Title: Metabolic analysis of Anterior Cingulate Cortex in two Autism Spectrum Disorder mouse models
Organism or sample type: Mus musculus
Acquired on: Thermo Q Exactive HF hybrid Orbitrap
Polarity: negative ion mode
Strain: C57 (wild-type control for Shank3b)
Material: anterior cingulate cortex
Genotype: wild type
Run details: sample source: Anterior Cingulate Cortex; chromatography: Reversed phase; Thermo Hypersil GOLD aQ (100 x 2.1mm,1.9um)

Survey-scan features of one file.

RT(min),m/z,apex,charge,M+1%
7.45,115.8992,1.5e5,-,-
7.46,236.0357,1.3e5,-,-
7.47,116.9522,1.7e5,-,-
7.47,115.9441,1.6e5,-,-
7.50,235.9110,2.1e5,-,-
7.50,285.2717,1.2e5,-,-
7.52,100.9340,6.8e5,-,-
7.52,160.9392,1.9e5,-,-
7.55,236.0365,1.7e5,-,-
7.56,115.8989,1.6e5,-,-
7.56,234.9124,1.3e5,-,-
7.57,236.0420,1.9e5,-,-
7.59,235.0387,1.2e5,-,-
7.60,235.9082,2.1e5,-,-
7.60,115.8982,1.7e5,-,-
7.60,116.9057,1.7e5,-,-
7.62,100.9340,6.9e5,-,-
7.63,235.9057,1.5e5,-,-
7.64,202.1090,2.4e5,1,9
7.64,862.2807,1.5e5,2,87
7.65,115.9441,1.6e5,-,-
7.66,183.0052,3.5e5,-,-
7.67,116.9528,1.5e5,-,-
7.69,100.9340,7.0e5,-,-
7.69,241.2178,1.1e5,-,-
7.69,116.9513,1.7e5,-,-
7.69,115.9430,1.7e5,-,-
7.70,116.9310,1.9e5,-,-
7.70,115.9231,1.8e5,-,-
7.70,160.9392,1.9e5,-,-
7.72,235.9054,1.8e5,-,-
7.73,113.9266,4.5e5,-,-
7.74,101.0612,6.6e5,-,-
7.74,235.9115,1.8e5,-,-
7.74,234.9140,1.1e5,-,-
7.74,100.9340,7.4e5,-,-
7.74,116.9066,1.6e5,-,-
7.75,234.9097,1.3e5,-,-
7.75,115.9234,1.6e5,-,-
7.75,116.9314,1.5e5,-,-
7.76,116.9050,1.4e5,-,-
7.77,1184.0357,1.4e5,-,-
7.77,115.8975,1.5e5,-,-
7.79,121.0300,8.2e5,-,-
7.80,115.9440,1.7e5,-,-
7.80,116.9518,1.6e5,1,12
7.80,235.0402,1.3e5,-,-
7.83,115.8990,1.7e5,-,-
7.84,234.9895,9.7e4,-,-
7.84,234.9900,9.5e4,-,-
7.86,236.0423,1.9e5,-,-
7.86,115.9438,1.7e5,-,-
7.88,115.9242,2.1e5,-,-
7.88,116.9310,1.8e5,-,-
7.88,100.9340,7.6e5,-,-
7.88,101.0612,6.7e5,-,-
7.88,235.9096,2.1e5,-,-
7.88,234.9122,1.2e5,-,-
7.88,236.0357,1.2e5,-,-
7.88,115.8988,1.8e5,-,-
7.88,116.9063,1.6e5,-,-
7.90,115.8999,1.3e5,-,-
7.90,116.9074,1.2e5,-,-
7.90,235.0444,1.0e5,-,-
7.91,235.9055,1.4e5,-,-
7.91,235.9600,1.5e5,-,-
7.91,234.9085,1.1e5,-,-
7.92,115.9435,1.8e5,-,-
7.92,599.2881,1.4e5,2,53
7.95,235.9127,1.2e5,-,-
7.95,115.8999,1.0e5,-,-
7.97,235.9052,1.3e5,-,-
7.98,115.9442,1.8e5,-,-
7.99,115.9237,1.8e5,-,-
7.99,116.9317,1.4e5,-,-
7.99,200.1297,1.6e5,-,-
8.00,146.0253,5.8e5,1,8
8.00,236.0368,1.6e5,-,-
8.01,115.8995,1.7e5,-,-
8.01,236.0430,1.6e5,-,-
8.01,116.9530,1.2e5,-,-
8.03,115.9445,1.8e5,-,-
8.03,235.9079,2.0e5,-,-
8.03,234.9104,1.2e5,-,-
8.04,100.9340,8.1e5,-,-
8.05,234.9873,9.6e4,-,-
8.06,236.0934,2.5e5,1,15
8.07,115.9431,1.8e5,-,-
8.07,116.9512,1.6e5,1,12
8.07,235.9121,1.4e5,-,-
8.08,236.0384,2.1e5,1,20
8.09,115.8996,1.7e5,-,-
8.10,259.9998,9.6e4,-,-
8.12,145.0875,1.1e5,-,-
8.13,116.9528,1.3e5,-,-
8.16,168.1035,1.3e5,-,-
8.17,115.0769,5.6e5,1,7
8.17,115.9441,1.8e5,-,-
8.18,160.9392,1.9e5,1,12
8.22,235.9074,2.0e5,-,-
8.22,115.8980,1.8e5,-,-
8.22,116.9055,1.5e5,-,-
8.22,234.9099,1.2e5,-,-
8.23,375.1320,1.2e5,-,-
8.24,255.0895,1.8e5,1,18
8.24,144.0460,1.0e5,-,-
8.25,112.0521,5.2e5,-,-
8.25,234.9142,1.0e5,-,-
8.26,564.2848,1.7e5,2,60
8.26,115.9232,2.0e5,-,-
8.26,116.9312,1.6e5,1,14
8.26,235.0437,9.6e4,-,-
8.29,1244.3216,1.7e5,2,93
8.29,115.9438,1.9e5,-,-
8.29,1244.0715,1.5e5,2,111
8.29,121.0300,6.3e5,-,-
8.29,236.0401,2.0e5,-,-
8.29,116.9519,1.5e5,-,-
8.31,235.0406,1.4e5,-,-
8.31,235.9050,1.3e5,-,-
8.33,460.1773,9.7e4,-,-
8.33,235.9116,1.6e5,-,-
8.34,236.0427,1.4e5,-,-
8.35,115.8985,1.8e5,-,-
8.35,116.9060,1.4e5,-,-
8.35,236.0358,1.3e5,-,-
8.35,235.0380,1.1e5,-,-
8.36,116.9318,1.3e5,-,-
8.37,115.9237,1.7e5,-,-
8.37,159.1031,1.0e5,-,-
8.38,235.0411,1.3e5,-,-
8.39,235.9057,1.7e5,-,-
8.39,115.9425,1.6e5,-,-
8.39,234.9082,9.5e4,-,-
8.40,115.9162,9.4e4,-,-
8.41,115.9440,1.9e5,-,-
8.42,235.9111,1.8e5,-,-
8.42,116.9069,1.4e5,-,-
8.42,234.9139,1.1e5,-,-
8.44,115.9436,1.9e5,-,-
8.44,116.9518,1.5e5,1,12
8.44,235.9051,1.5e5,-,-
8.46,115.9163,9.7e4,-,-
8.46,235.0385,1.1e5,-,-
8.47,236.0363,1.5e5,-,-
8.48,115.8987,1.9e5,-,-
8.48,235.9096,1.9e5,-,-
8.48,116.9056,1.4e5,-,-
8.48,234.9121,1.1e5,-,-
8.50,100.9340,7.7e5,-,-
8.50,115.9240,2.0e5,-,-
8.50,116.9313,1.4e5,-,-
8.51,115.8995,1.8e5,-,-
8.51,116.9070,1.3e5,-,-
8.53,100.9340,7.8e5,-,-
8.53,115.9437,1.9e5,-,-
8.53,116.9519,1.4e5,1,12
8.54,115.8980,2.0e5,-,-
8.54,116.9055,1.5e5,-,-
8.55,100.9340,7.5e5,-,-
8.58,115.8994,1.9e5,-,-
8.58,116.9068,1.4e5,-,-
8.58,116.9322,1.0e5,-,-
8.59,113.9266,5.5e5,-,-
8.59,115.9437,2.0e5,-,-
8.59,236.0394,1.9e5,-,-
8.59,116.9517,1.5e5,-,-
8.62,234.9123,1.2e5,-,-
8.63,173.1188,2.6e5,-,-
8.64,115.9230,2.2e5,-,-
8.64,115.8991,2.1e5,-,-
8.64,236.0426,1.5e5,-,-
8.64,1245.6053,9.3e4,-,-
8.64,115.9445,2.0e5,-,-
8.64,116.9526,1.5e5,-,-
8.64,115.9164,9.3e4,-,-
8.64,121.0300,6.0e5,-,-
8.64,160.9392,1.7e5,1,9
8.66,236.0371,1.8e5,-,-
8.68,215.1294,3.2e5,1,12
8.68,115.8980,2.0e5,-,-
8.69,115.9164,9.3e4,-,-
8.69,115.9430,2.1e5,-,-
8.70,235.9059,1.7e5,-,-
8.70,234.9085,1.0e5,-,-
8.71,160.9392,1.7e5,-,-
8.71,225.0083,1.8e5,-,-
8.73,235.9123,1.2e5,-,-
8.76,235.9081,1.9e5,-,-
8.76,234.9107,1.2e5,-,-
8.77,235.9863,1.3e5,-,-
8.79,1306.8690,1.1e5,-,-
8.79,236.0430,1.5e5,-,-
8.79,116.9072,1.4e5,-,-
8.79,116.9529,1.2e5,-,-
8.79,115.9161,9.9e4,-,-
8.80,115.8993,2.1e5,-,-
8.80,458.1616,1.5e5,1,20
8.80,997.8382,1.3e5,-,-
8.81,234.9818,1.3e5,-,-
